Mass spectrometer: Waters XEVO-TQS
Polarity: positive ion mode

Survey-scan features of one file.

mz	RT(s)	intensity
149.932	1148	1.3e7
149.676	1148	8.9e6
226.245	1151	7.4e6
303.708	1157	6.8e6
247.180	1166	1.2e7
247.308	1166	9.3e6
124.387	1170	7.0e6
124.323	1173	1.1e7
125.028	1173	6.7e6
124.195	1192	1.3e7
123.939	1192	1.3e7
305.180	1195	7.8e6
228.230	1201	6.8e6
155.054	1214	7.0e6
202.302	1214	6.6e6
124.067	1217	1.2e7
144.555	1217	8.8e6
162.801	1220	7.3e6
203.134	1220	7.2e6
165.298	1223	6.7e6
123.683	1227	8.4e6
225.989	1227	8.3e6
122.082	1227	7.4e6
122.146	1227	7.1e6
81.171	1230	1.2e7
124.259	1230	1.1e7
123.811	1230	1.1e7
123.747	1230	1.1e7
122.018	1230	7.2e6
124.131	1233	1.3e7
81.491	1233	1.3e7
81.811	1233	1.0e7
162.673	1233	6.6e6
145.067	1236	1.5e7
81.299	1236	1.2e7
223.237	1236	6.8e6
147.179	1236	6.8e6
162.737	1236	6.7e6
145.131	1239	1.3e7
162.929	1239	9.0e6
138.664	1239	7.0e6
147.115	1239	6.9e6
81.555	1242	1.5e7
142.314	1242	8.0e6
139.241	1242	7.9e6
227.910	1242	7.1e6
145.323	1242	6.6e6
186.233	1246	7.2e6
203.198	1246	7.1e6
144.875	1249	1.5e7
81.619	1249	1.4e7
81.235	1249	1.3e7
81.747	1249	1.2e7
81.683	1249	1.2e7
81.363	1249	1.0e7
121.954	1249	8.5e6
154.862	1249	7.5e6
147.051	1249	7.0e6
226.181	1249	6.9e6
199.677	1252	7.7e6
81.427	1255	1.2e7
159.600	1255	7.3e6
154.990	1255	7.2e6
225.093	1255	6.8e6
81.107	1258	9.1e6
139.305	1261	7.1e6
226.053	1265	8.7e6
203.006	1265	8.3e6
324.001	1265	7.0e6
224.901	1265	6.8e6
97.881	1265	6.8e6
202.878	1265	6.7e6
145.259	1268	9.1e6
140.905	1268	6.8e6
304.988	1271	7.3e6
204.159	1271	7.1e6
98.202	1271	7.0e6
200.253	1271	6.9e6
323.745	1274	6.9e6
146.987	1274	6.8e6
203.070	1274	6.8e6
208.576	1274	6.8e6
203.966	1274	6.7e6
98.138	1274	6.7e6
203.710	1280	6.9e6
201.598	1287	7.1e6
138.728	1290	7.9e6
323.681	1290	6.7e6
141.545	1293	8.2e6
202.814	1296	6.9e6
98.009	1299	6.8e6
199.613	1309	7.7e6
186.745	1309	6.7e6
222.660	1312	7.0e6
98.074	1337	7.1e6
184.440	1337	6.7e6
202.302	1359	6.8e6
321.568	1372	7.4e6
325.985	1378	6.9e6
304.732	1397	7.0e6
